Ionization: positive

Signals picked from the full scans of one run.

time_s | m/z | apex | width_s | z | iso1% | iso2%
958 | 689.267 | 5.1e1 | 8 | 1 | 56 | -
958 | 407.250 | 4.5e1 | 5 | - | - | -
958 | 479.274 | 4.3e1 | 4 | - | - | -
959 | 645.265 | 1.6e2 | 6 | - | - | -
959 | 626.279 | 1.1e2 | 5 | - | - | -
959 | 707.388 | 5.4e1 | 6 | - | - | -
959 | 648.417 | 5.2e1 | 6 | - | - | -
959 | 415.240 | 5.2e1 | 4 | - | - | -
959 | 221.149 | 4.8e1 | 6 | - | - | -
959 | 289.176 | 4.6e1 | 7 | - | - | -
959 | 817.497 | 1.8e2 | 5 | 1 | 56 | -
959 | 645.259 | 1.5e2 | 6 | - | - | -
959 | 660.422 | 1.4e2 | 4 | - | - | -
959 | 661.411 | 1.2e2 | 4 | - | - | -
959 | 665.394 | 1.1e2 | 8 | 1 | 50 | -
959 | 954.558 | 9.8e1 | 14 | 1 | 56 | -
959 | 313.267 | 9.3e1 | 18 | - | - | -
959 | 911.525 | 5.6e1 | 18 | - | - | -
959 | 486.255 | 5.2e1 | 5 | - | - | -
959 | 833.466 | 5.0e1 | 5 | - | - | -
959 | 648.405 | 4.9e1 | 6 | - | - | -
959 | 188.956 | 4.9e1 | 15 | - | - | -
960 | 661.419 | 1.1e2 | 4 | - | - | -
960 | 826.527 | 4.8e1 | 12 | - | - | -
960 | 960.650 | 4.3e1 | 9 | - | - | -
960 | 625.908 | 4.9e1 | 9 | - | - | -
961 | 940.582 | 5.6e1 | 14 | - | - | -
961 | 690.455 | 5.2e1 | 8 | - | - | -
961 | 865.461 | 4.8e1 | 4 | - | - | -
961 | 586.439 | 4.3e1 | 7 | - | - | -
962 | 745.416 | 1.4e2 | 4 | - | - | -
962 | 820.542 | 7.4e1 | 6 | - | - | -
962 | 593.266 | 7.1e1 | 7 | - | - | -
962 | 543.366 | 6.0e1 | 6 | 1 | 56 | -
962 | 779.428 | 5.9e1 | 5 | - | - | -
962 | 796.525 | 5.0e1 | 5 | - | - | -
962 | 727.426 | 4.5e1 | 8 | - | - | -
962 | 705.382 | 1.2e2 | 4 | - | - | -
962 | 819.456 | 6.9e1 | 6 | - | - | -
962 | 895.406 | 5.9e1 | 4 | - | - | -
962 | 779.411 | 5.5e1 | 4 | - | - | -
962 | 688.415 | 4.8e1 | 10 | - | - | -
962 | 426.384 | 4.2e1 | 5 | - | - | -
963 | 834.561 | 1.9e2 | 3 | 1 | 51 | -
963 | 889.567 | 1.5e2 | 5 | 1 | 61 | 22
963 | 786.461 | 9.9e1 | 5 | - | - | -
963 | 739.389 | 9.8e1 | 5 | - | - | -
963 | 503.332 | 9.3e1 | 4 | - | - | -
964 | 633.408 | 7.2e1 | 9 | - | - | -
964 | 647.385 | 6.1e1 | 7 | - | - | -
965 | 581.406 | 5.1e1 | 5 | - | - | -
965 | 800.536 | 7.3e1 | 5 | - | - | -
966 | 805.501 | 8.7e1 | 4 | - | - | -
966 | 783.559 | 6.3e1 | 6 | - | - | -
966 | 603.902 | 4.5e1 | 5 | - | - | -
966 | 435.278 | 6.7e1 | 10 | - | - | -
966 | 618.413 | 5.8e1 | 9 | - | - | -
966 | 581.889 | 5.3e1 | 8 | - | - | -
966 | 313.262 | 4.3e1 | 4 | - | - | -
967 | 584.399 | 9.8e1 | 9 | - | - | -
967 | 620.257 | 8.6e1 | 12 | - | - | -
967 | 631.396 | 4.7e1 | 3 | - | - | -
968 | 838.560 | 1.7e2 | 5 | 1 | 49 | -
968 | 712.444 | 1.1e2 | 12 | - | - | -
968 | 839.554 | 9.0e1 | 5 | - | - | -
968 | 715.464 | 6.9e1 | 6 | - | - | -
968 | 818.498 | 4.9e1 | 4 | - | - | -
968 | 579.407 | 4.5e1 | 4 | - | - | -
968 | 108.905 | 9.2e1 | 24 | - | - | -
969 | 754.505 | 1.6e2 | 12 | 1 | 38 | -
969 | 672.417 | 9.3e1 | 14 | 1 | 53 | -
969 | 102.074 | 6.0e1 | 11 | - | - | -
969 | 383.359 | 5.9e1 | 12 | - | - | -
969 | 562.355 | 5.2e1 | 6 | - | - | -
969 | 177.051 | 5.0e1 | 8 | - | - | -
969 | 336.319 | 1.9e2 | 5 | 1 | 30 | -
969 | 310.302 | 1.2e2 | 6 | - | - | -
969 | 559.873 | 6.6e1 | 6 | 2 | 72 | -
970 | 721.444 | 7.3e1 | 6 | - | - | -
970 | 559.880 | 5.9e1 | 6 | 2 | 80 | -
970 | 730.475 | 5.7e1 | 6 | - | - | -
970 | 582.392 | 5.3e1 | 7 | - | - | -
970 | 519.396 | 5.0e1 | 6 | - | - | -
970 | 391.275 | 4.9e1 | 14 | - | - | -
970 | 599.405 | 1.2e2 | 7 | - | - | -
970 | 653.291 | 1.2e2 | 5 | - | - | -
970 | 714.463 | 1.1e2 | 15 | - | - | -
970 | 654.282 | 6.6e1 | 6 | - | - | -
970 | 758.545 | 5.3e1 | 9 | - | - | -
970 | 451.277 | 5.2e1 | 6 | - | - | -
970 | 785.475 | 4.7e1 | 6 | - | - | -
970 | 229.137 | 4.6e1 | 7 | - | - | -
970 | 316.194 | 4.4e1 | 6 | - | - | -
971 | 383.245 | 6.2e1 | 6 | - | - | -
971 | 646.381 | 4.7e1 | 10 | - | - | -
971 | 674.431 | 1.1e2 | 13 | 1 | 54 | -
971 | 102.127 | 9.3e1 | 58 | - | - | -
971 | 585.423 | 8.2e1 | 8 | - | - | -
971 | 535.387 | 5.9e1 | 7 | - | - | -
971 | 581.406 | 4.3e1 | 4 | - | - | -
972 | 567.412 | 7.8e1 | 5 | - | - | -
972 | 367.257 | 5.9e1 | 3 | - | - | -
972 | 557.401 | 5.4e1 | 8 | 2 | 58 | -
972 | 540.346 | 4.4e1 | 7 | 2 | 49 | -
972 | 106.906 | 8.6e1 | 57 | - | - | -
972 | 587.448 | 6.4e1 | 4 | - | - | -
972 | 537.865 | 6.3e1 | 7 | 2 | 85 | -
972 | 713.447 | 5.6e1 | 7 | - | - | -
972 | 383.355 | 5.2e1 | 6 | - | - | -
973 | 570.491 | 5.4e1 | 7 | - | - | -
973 | 1013.683 | 6.2e1 | 6 | - | - | -
974 | 716.552 | 1.3e2 | 4 | - | - | -
974 | 515.852 | 6.9e1 | 5 | 2 | 56 | -
974 | 518.334 | 4.3e1 | 5 | - | - | -
975 | 969.657 | 6.7e1 | 4 | 1 | 52 | -
975 | 964.703 | 6.3e1 | 4 | 1 | 60 | -
975 | 513.372 | 6.2e1 | 6 | - | - | -
975 | 554.505 | 5.1e1 | 3 | - | - | -
976 | 925.631 | 6.3e1 | 4 | - | - | -
976 | 721.257 | 5.9e1 | 4 | - | - | -
976 | 257.127 | 5.4e1 | 11 | - | - | -
976 | 1218.572 | 9.7e1 | 3 | - | - | -
976 | 677.266 | 9.0e1 | 8 | - | - | -
976 | 702.276 | 8.5e1 | 3 | - | - | -
976 | 643.281 | 7.6e1 | 10 | - | - | -
976 | 257.124 | 5.3e1 | 5 | - | - | -
976 | 661.262 | 4.6e1 | 4 | - | - | -
976 | 920.670 | 4.3e1 | 4 | - | - | -
977 | 611.366 | 1.5e2 | 10 | - | - | -
977 | 675.282 | 1.1e2 | 10 | - | - | -
977 | 684.275 | 9.5e1 | 4 | - | - | -
977 | 1279.556 | 9.1e1 | 7 | 1 | 77 | -
977 | 669.276 | 8.3e1 | 4 | - | - | -
977 | 612.942 | 7.8e1 | 7 | - | - | -
977 | 751.160 | 7.7e1 | 8 | - | - | -
977 | 1252.527 | 5.9e1 | 5 | - | - | -
977 | 677.252 | 5.7e1 | 6 | - | - | -
977 | 610.872 | 1.7e2 | 5 | - | - | -
977 | 740.286 | 5.2e1 | 10 | - | - | -
977 | 1260.546 | 4.9e1 | 6 | - | - | -
978 | 613.455 | 8.7e1 | 4 | - | - | -
978 | 706.274 | 8.3e1 | 4 | - | - | -
978 | 1247.561 | 7.4e1 | 8 | - | - | -
978 | 614.235 | 5.1e1 | 6 | - | - | -
978 | 613.246 | 1.9e2 | 8 | 2 | 45 | -
978 | 1228.538 | 8.1e1 | 6 | - | - | -
978 | 1819.839 | 5.3e1 | 5 | 1 | 108 | 87
979 | 612.543 | 1.7e2 | 6 | - | - | -
979 | 1261.548 | 1.2e2 | 7 | 1 | 73 | 58
979 | 659.277 | 7.4e1 | 4 | - | - | -
979 | 670.267 | 6.4e1 | 4 | - | - | -
979 | 744.292 | 5.8e1 | 4 | - | - | -
979 | 613.059 | 4.6e1 | 5 | - | - | -
979 | 713.276 | 1.7e2 | 4 | - | - | -
979 | 698.308 | 1.4e2 | 5 | - | - | -
979 | 699.293 | 1.0e2 | 4 | - | - | -
979 | 728.281 | 1.0e2 | 6 | 1 | 72 | 50
979 | 612.427 | 9.9e1 | 6 | - | - | -
979 | 1819.839 | 5.3e1 | 5 | 1 | 108 | 87
979 | 742.286 | 5.0e1 | 6 | - | - | -
979 | 1319.504 | 4.3e1 | 5 | - | - | -
980 | 1257.546 | 1.8e2 | 4 | 1 | 81 | 48
980 | 683.276 | 1.6e2 | 8 | - | - | -
980 | 662.288 | 1.5e2 | 6 | 1 | 67 | -
980 | 687.270 | 1.5e2 | 10 | 1 | 63 | -
980 | 710.289 | 1.3e2 | 7 | - | - | -
980 | 666.309 | 1.2e2 | 7 | - | - | -
980 | 741.272 | 1.1e2 | 6 | - | - | -
980 | 679.290 | 1.0e2 | 7 | - | - | -
980 | 613.446 | 9.0e1 | 5 | 1 | 59 | -
980 | 881.602 | 7.4e1 | 6 | 1 | 56 | -
980 | 693.289 | 6.9e1 | 4 | - | - | -
980 | 726.287 | 6.6e1 | 5 | - | - | -
980 | 723.284 | 5.1e1 | 6 | - | - | -
980 | 746.293 | 4.7e1 | 6 | - | - | -
980 | 1248.567 | 4.7e1 | 7 | - | - | -
980 | 745.271 | 4.2e1 | 7 | - | - | -
980 | 1245.547 | 1.3e2 | 7 | 1 | 74 | -
980 | 682.311 | 1.2e2 | 5 | - | - | -
980 | 595.250 | 1.1e2 | 9 | - | - | -
980 | 684.271 | 1.0e2 | 5 | - | - | -
980 | 717.272 | 9.3e1 | 9 | - | - | -
980 | 716.312 | 7.8e1 | 5 | - | - | -
980 | 749.169 | 7.5e1 | 8 | - | - | -
980 | 721.275 | 7.1e1 | 6 | 1 | 65 | -
980 | 1321.486 | 4.4e1 | 6 | - | - | -
980 | 719.266 | 4.4e1 | 7 | - | - | -
980 | 644.278 | 4.4e1 | 7 | - | - | -
981 | 1229.557 | 1.7e2 | 8 | 1 | 69 | 37
981 | 685.280 | 1.4e2 | 8 | 1 | 49 | -
981 | 837.581 | 7.0e1 | 9 | - | - | -
981 | 1227.531 | 6.0e1 | 3 | - | - | -
981 | 607.669 | 5.7e1 | 9 | - | - | -
981 | 724.278 | 4.6e1 | 5 | - | - | -
981 | 705.271 | 1.7e2 | 10 | - | - | -
981 | 320.136 | 4.3e1 | 8 | - | - | -
982 | 581.231 | 5.3e1 | 3 | - | - | -
982 | 557.417 | 4.3e1 | 5 | - | - | -
982 | 1211.552 | 7.4e1 | 5 | - | - | -
982 | 699.274 | 6.5e1 | 3 | - | - | -
983 | 832.629 | 1.5e2 | 5 | 1 | 49 | 17
983 | 307.222 | 9.8e1 | 6 | 1 | 33 | -
983 | 876.651 | 9.5e1 | 4 | - | - | -
983 | 610.880 | 9.4e1 | 4 | - | - | -
983 | 567.433 | 1.5e2 | 5 | - | - | -
983 | 947.503 | 1.4e2 | 7 | 1 | 60 | 25
983 | 335.253 | 1.3e2 | 4 | - | - | -
983 | 604.259 | 4.8e1 | 4 | - | - | -
984 | 501.350 | 5.9e1 | 6 | - | - | -
984 | 1017.451 | 5.4e1 | 5 | - | - | -
984 | 780.546 | 1.5e2 | 11 | 1 | 52 | -
984 | 793.560 | 7.5e1 | 7 | - | - | -
985 | 780.540 | 1.5e2 | 5 | 1 | 53 | -
985 | 716.559 | 8.3e1 | 10 | 1 | 41 | -
985 | 860.484 | 7.8e1 | 6 | - | - | -
985 | 900.518 | 7.7e1 | 6 | 1 | 63 | -
985 | 461.319 | 4.7e1 | 4 | - | - | -
985 | 650.276 | 4.3e1 | 4 | - | - | -
985 | 820.455 | 5.0e1 | 5 | - | - | -
985 | 905.483 | 4.9e1 | 6 | 1 | 71 | -
985 | 865.457 | 4.4e1 | 7 | 1 | 51 | -
986 | 703.271 | 5.3e1 | 4 | - | - | -
986 | 820.468 | 4.6e1 | 7 | 1 | 59 | -
986 | 103.956 | 5.7e1 | 36 | - | - | -
987 | 749.525 | 1.0e2 | 6 | - | - | -
987 | 144.981 | 7.7e1 | 36 | - | - | -
987 | 672.272 | 7.6e1 | 4 | - | - | -
987 | 588.468 | 4.9e1 | 4 | - | - | -
988 | 106.906 | 9.3e1 | 34 | - | - | -
988 | 705.512 | 7.2e1 | 6 | - | - | -
988 | 630.265 | 5.7e1 | 6 | 1 | 38 | -
988 | 108.905 | 8.5e1 | 34 | - | - | -
989 | 808.549 | 5.2e1 | 6 | - | - | -
989 | 589.476 | 4.9e1 | 7 | - | - | -
989 | 583.410 | 4.3e1 | 3 | - | - | -
990 | 661.479 | 7.4e1 | 4 | - | - | -
992 | 613.488 | 1.5e2 | 4 | 1 | 34 | -
992 | 578.246 | 5.2e1 | 4 | - | - | -
992 | 181.118 | 5.3e1 | 7 | - | - | -
993 | 617.454 | 6.6e1 | 5 | - | - | -
993 | 927.566 | 4.4e1 | 3 | - | - | -
993 | 673.277 | 4.9e1 | 6 | - | - | -
993 | 190.956 | 4.5e1 | 7 | - | - | -
994 | 568.472 | 1.5e2 | 6 | 1 | 34 | -
994 | 583.424 | 9.7e1 | 4 | 1 | 54 | -
994 | 762.507 | 9.5e1 | 5 | - | - | -
994 | 654.277 | 4.5e1 | 5 | - | - | -
994 | 573.430 | 6.1e1 | 4 | 1 | 35 | -
995 | 524.446 | 9.8e1 | 6 | - | - | -
995 | 529.397 | 6.2e1 | 7 | 1 | 38 | -
995 | 653.276 | 6.1e1 | 8 | - | - | -
996 | 637.290 | 1.3e2 | 4 | - | - | -
996 | 435.144 | 6.7e1 | 6 | - | - | -
996 | 437.141 | 5.8e1 | 8 | - | - | -
996 | 656.270 | 4.6e1 | 11 | - | - | -
996 | 480.422 | 6.3e1 | 6 | - | - | -
997 | 485.374 | 5.5e1 | 6 | - | - | -
997 | 445.302 | 4.6e1 | 3 | 1 | 36 | -
999 | 377.212 | 1.1e2 | 7 | - | - | -
1000 | 750.507 | 1.6e2 | 4 | 1 | 48 | -
1000 | 571.426 | 1.3e2 | 3 | 1 | 39 | -
1000 | 279.154 | 1.8e2 | 4 | - | - | -
1000 | 167.031 | 9.3e1 | 4 | - | - | -
1000 | 261.144 | 4.8e1 | 3 | - | - | -
1000 | 755.461 | 4.8e1 | 4 | - | - | -
1002 | 610.296 | 6.2e1 | 5 | - | - | -
1002 | 259.186 | 7.7e1 | 5 | - | - | -
1002 | 129.051 | 5.4e1 | 5 | - | - | -
1003 | 129.054 | 5.5e1 | 7 | - | - | -
1003 | 111.044 | 4.2e1 | 5 | - | - | -
1004 | 622.275 | 5.2e1 | 3 | - | - | -
1008 | 610.285 | 5.2e1 | 5 | - | - | -
1009 | 142.096 | 5.2e1 | 31 | - | - | -
1009 | 639.277 | 5.7e1 | 5 | 1 | 63 | -
1010 | 610.295 | 4.7e1 | 3 | - | - | -
1011 | 655.270 | 5.1e1 | 32 | - | - | -
1013 | 738.506 | 1.8e2 | 3 | 1 | 49 | -
1013 | 559.428 | 1.1e2 | 4 | - | - | -
1013 | 102.073 | 7.0e1 | 31 | - | - | -
1015 | 589.478 | 1.1e2 | 3 | 1 | 48 | 10
1016 | 698.438 | 1.5e2 | 2 | 1 | 40 | -
1016 | 720.408 | 7.8e1 | 2 | 1 | 52 | -
1016 | 760.448 | 6.8e1 | 3 | - | - | -
1016 | 610.183 | 5.7e1 | 5 | 1 | 49 | -
1016 | 786.459 | 1.3e2 | 3 | 1 | 56 | -
1016 | 810.525 | 6.3e1 | 3 | - | - | -
1016 | 542.389 | 6.2e1 | 3 | - | - | -
1016 | 502.353 | 5.3e1 | 3 | - | - | -
1016 | 645.396 | 5.1e1 | 3 | - | - | -
1016 | 760.435 | 4.8e1 | 5 | 1 | 66 | -
1017 | 831.558 | 1.2e2 | 6 | 1 | 53 | -
1017 | 729.489 | 1.1e2 | 6 | 1 | 59 | 20
1017 | 747.497 | 9.0e1 | 9 | - | - | -
1017 | 515.369 | 6.5e1 | 6 | - | - | -
1017 | 583.427 | 6.1e1 | 7 | - | - | -
1017 | 926.570 | 4.9e1 | 7 | - | - | -
1018 | 337.263 | 5.8e1 | 7 | - | - | -
1018 | 613.436 | 4.9e1 | 4 | - | - | -
1018 | 849.568 | 6.2e1 | 5 | - | - | -
1018 | 233.186 | 5.9e1 | 3 | - | - | -
1019 | 834.563 | 1.3e2 | 5 | - | - | -
1019 | 848.575 | 1.3e2 | 5 | - | - | -
1019 | 826.535 | 1.1e2 | 6 | 1 | 62 | -
1019 | 475.332 | 4.8e1 | 6 | - | - | -
1019 | 469.268 | 4.4e1 | 4 | - | - | -
1019 | 847.554 | 1.1e2 | 6 | - | - | -
1019 | 826.540 | 1.0e2 | 7 | 1 | 63 | -
1020 | 1084.834 | 1.1e2 | 5 | 1 | 70 | 34
1020 | 794.563 | 6.6e1 | 3 | - | - | -
1020 | 584.427 | 4.4e1 | 6 | - | - | -
1020 | 622.263 | 4.3e1 | 9 | - | - | -
1021 | 778.537 | 9.0e1 | 9 | 1 | 46 | -
1021 | 321.311 | 7.1e1 | 3 | - | - | -
1021 | 340.344 | 1.6e2 | 3 | - | - | -
1021 | 336.257 | 1.3e2 | 9 | - | - | -
1021 | 771.490 | 6.5e1 | 3 | - | - | -
1021 | 605.358 | 5.7e1 | 3 | - | - | -
1021 | 685.418 | 4.2e1 | 6 | - | - | -
1022 | 541.379 | 1.5e2 | 5 | - | - | -
1022 | 501.352 | 1.5e2 | 9 | 1 | 29 | -
1022 | 771.476 | 8.0e1 | 5 | - | - | -
1022 | 810.527 | 7.6e1 | 5 | - | - | -
1022 | 738.470 | 1.8e2 | 4 | 1 | 50 | -
1022 | 698.438 | 1.2e2 | 3 | 1 | 50 | 21
1022 | 743.429 | 5.7e1 | 3 | - | - | -
1022 | 760.434 | 4.8e1 | 3 | - | - | -
1022 | 808.540 | 4.4e1 | 9 | - | - | -
1023 | 952.598 | 7.4e1 | 4 | 1 | 61 | -
1023 | 659.414 | 4.4e1 | 5 | - | - | -
1023 | 640.282 | 4.4e1 | 7 | - | - | -
1023 | 653.268 | 6.8e1 | 4 | - | - | -
1023 | 720.403 | 6.1e1 | 4 | - | - | -
1024 | 610.170 | 6.2e1 | 5 | - | - | -
1025 | 102.073 | 6.0e1 | 6 | - | - | -
1025 | 957.604 | 5.8e1 | 3 | - | - | -
1026 | 517.290 | 1.3e2 | 8 | 1 | 42 | 107
1026 | 144.981 | 7.4e1 | 8 | - | - | -
1027 | 520.305 | 4.6e1 | 8 | - | - | -
1027 | 595.465 | 1.1e2 | 15 | 1 | 62 | -
1027 | 569.414 | 1.1e2 | 19 | - | - | -
1027 | 1043.483 | 6.8e1 | 4 | - | - | -
1027 | 570.425 | 4.5e1 | 6 | - | - | -
1028 | 529.385 | 7.6e1 | 11 | - | - | -
1028 | 980.622 | 6.2e1 | 16 | - | - | -
1028 | 489.351 | 5.4e1 | 8 | - | - | -
1028 | 336.257 | 8.0e1 | 9 | - | - | -
1028 | 757.527 | 4.7e1 | 7 | - | - | -
1029 | 391.279 | 1.2e2 | 13 | - | - | -
1029 | 928.576 | 9.2e1 | 6 | - | - | -
1029 | 976.540 | 6.8e1 | 14 | - | - | -
1029 | 957.614 | 6.4e1 | 14 | - | - | -
1029 | 419.309 | 1.1e2 | 7 | - | - | -
1029 | 621.262 | 1.0e2 | 28 | 1 | 49 | -
1029 | 982.637 | 6.5e1 | 11 | 1 | 62 | -
1029 | 142.095 | 6.5e1 | 7 | - | - | -
1029 | 445.349 | 5.4e1 | 5 | - | - | -
1029 | 429.355 | 5.3e1 | 3 | - | - | -
1029 | 149.021 | 4.6e1 | 16 | - | - | -
1029 | 933.525 | 4.4e1 | 5 | - | - | -
1030 | 111.116 | 1.3e2 | 4 | - | - | -
1030 | 102.073 | 8.0e1 | 5 | - | - | -
1030 | 371.309 | 7.1e1 | 8 | - | - | -
1030 | 324.321 | 6.2e1 | 4 | - | - | -
1030 | 125.131 | 5.5e1 | 3 | - | - | -
1030 | 354.327 | 5.0e1 | 4 | - | - | -
1030 | 293.281 | 4.2e1 | 4 | - | - | -
1030 | 975.538 | 1.2e2 | 18 | - | - | -
1030 | 1045.473 | 7.9e1 | 17 | 1 | 71 | -
1030 | 109.100 | 5.8e1 | 4 | - | - | -
1031 | 267.262 | 7.1e1 | 5 | - | - | -
1031 | 888.533 | 5.6e1 | 7 | - | - | -
1031 | 1044.493 | 4.9e1 | 13 | - | - | -
1031 | 1043.475 | 7.3e1 | 10 | - | - | -
1032 | 956.611 | 1.8e2 | 17 | - | - | -
1032 | 981.623 | 4.4e1 | 11 | - | - | -
1032 | 757.515 | 4.4e1 | 10 | 1 | 49 | -
1034 | 848.498 | 5.8e1 | 11 | - | - | -
1035 | 653.265 | 8.4e1 | 4 | - | - | -
1035 | 337.266 | 6.0e1 | 7 | - | - | -
1035 | 419.310 | 5.5e1 | 6 | - | - | -
1036 | 770.568 | 7.9e1 | 10 | 1 | 59 | 23
1036 | 957.598 | 5.7e1 | 5 | - | - | -
1036 | 336.262 | 4.7e1 | 9 | - | - | -
1036 | 889.516 | 4.6e1 | 5 | - | - | -
1037 | 929.569 | 6.4e1 | 17 | - | - | -
1037 | 106.906 | 9.5e1 | 38 | - | - | -
1037 | 929.554 | 6.9e1 | 13 | - | - | -
1037 | 889.527 | 4.4e1 | 6 | - | - | -
1038 | 529.377 | 6.8e1 | 6 | - | - | -
1038 | 182.187 | 4.3e1 | 14 | - | - | -
1039 | 848.486 | 7.2e1 | 11 | - | - | -
1039 | 888.522 | 7.6e1 | 14 | - | - | -
1039 | 188.957 | 4.8e1 | 20 | - | - | -
1041 | 190.957 | 5.1e1 | 20 | - | - | -
1042 | 764.525 | 1.2e2 | 9 | - | - | -
1042 | 928.561 | 1.1e2 | 19 | - | - | -
1042 | 956.601 | 1.0e2 | 3 | - | - | -
1042 | 948.715 | 4.6e1 | 4 | - | - | -
1042 | 848.496 | 9.8e1 | 11 | 1 | 39 | -
1043 | 904.682 | 7.4e1 | 3 | 1 | 42 | 18
